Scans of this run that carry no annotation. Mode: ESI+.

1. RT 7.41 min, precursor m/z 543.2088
mz,intensity
540.3962,100
174.0854,48
233.0131,45
540.8418,45
331.1187,44
180.9444,42
192.9608,42
287.0584,41
372.1996,41
400.1449,41

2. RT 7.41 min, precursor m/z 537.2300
mz,intensity
369.1969,100
371.2105,60
527.1273,57
460.4927,48
504.3263,42
178.1342,41
196.1727,38
397.8747,37
347.6533,36
514.4014,36

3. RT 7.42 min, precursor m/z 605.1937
mz,intensity
537.3943,100
538.4000,36
449.2401,24
539.4039,19
603.3925,15
537.0759,15
180.9788,14
540.4042,13
463.1959,12
599.0566,12

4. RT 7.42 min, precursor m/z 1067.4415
mz,intensity
553.3701,100
554.3672,35
551.4015,19
537.3890,14
555.3842,13
207.1119,12
550.3624,12
442.6710,11
548.3705,11
313.1905,10

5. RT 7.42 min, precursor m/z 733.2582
mz,intensity
279.0847,100
561.3552,83
730.5095,70
261.0760,68
233.0777,60
432.2021,58
219.0701,50
251.0992,44
215.0722,44
668.5779,44

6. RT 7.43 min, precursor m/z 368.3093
mz,intensity
201.8610,100
325.3205,100
152.9325,87
274.0118,81
301.2022,72
365.9071,64
180.9557,62
285.2168,30
325.2451,30

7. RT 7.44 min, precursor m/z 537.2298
mz,intensity
494.2580,100
508.1868,98
369.2053,91
432.9268,88
370.2192,86
278.0494,85
372.7769,82
499.7958,82
505.0063,80
416.1513,77

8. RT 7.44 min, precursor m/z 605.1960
mz,intensity
537.3924,100
538.3965,49
603.4216,14
602.0371,13
182.9990,12
561.3569,12
368.0349,11
158.9620,11
370.8312,11
195.9942,10

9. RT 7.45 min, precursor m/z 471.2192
mz,intensity
116.0521,100
172.1102,76
453.8630,75
469.3161,67
219.0013,62
367.1343,62
248.0919,56
316.2242,56
178.9535,52
243.1481,52

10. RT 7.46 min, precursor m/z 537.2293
mz,intensity
369.2085,100
145.0125,61
469.7990,46
160.9455,45
280.1674,41
468.5660,41
461.0613,40
523.4465,40
319.8302,39
412.1334,39

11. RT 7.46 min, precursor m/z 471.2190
mz,intensity
143.0745,100
184.8912,84
172.1106,77
362.1878,64
419.1612,64
421.2378,64
95.0877,61
233.0419,59
469.3203,59
469.3897,55

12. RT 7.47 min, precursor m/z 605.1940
mz,intensity
537.3918,100
539.3890,51
196.9933,26
538.3898,25
603.4287,24
214.9848,20
326.3338,19
181.9827,14
211.1009,14
411.6971,13

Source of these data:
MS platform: maXis
Preparation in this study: Compounds diluted from 10 mM DMSO stock to 10 µM in methanol; Kinetex C18 column, 7 min water-acetonitrile gradient with 0.1% formic acid; maXis qTOF, positive ESI, data-dependent MS/MS.
Run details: run type: standard; material: natural product library compound MLS001075556; method: Bruker maXis qTOF, positive ESI, C18 reversed phase LC-MS/MS
Project: NIH Natural Products Library
Repository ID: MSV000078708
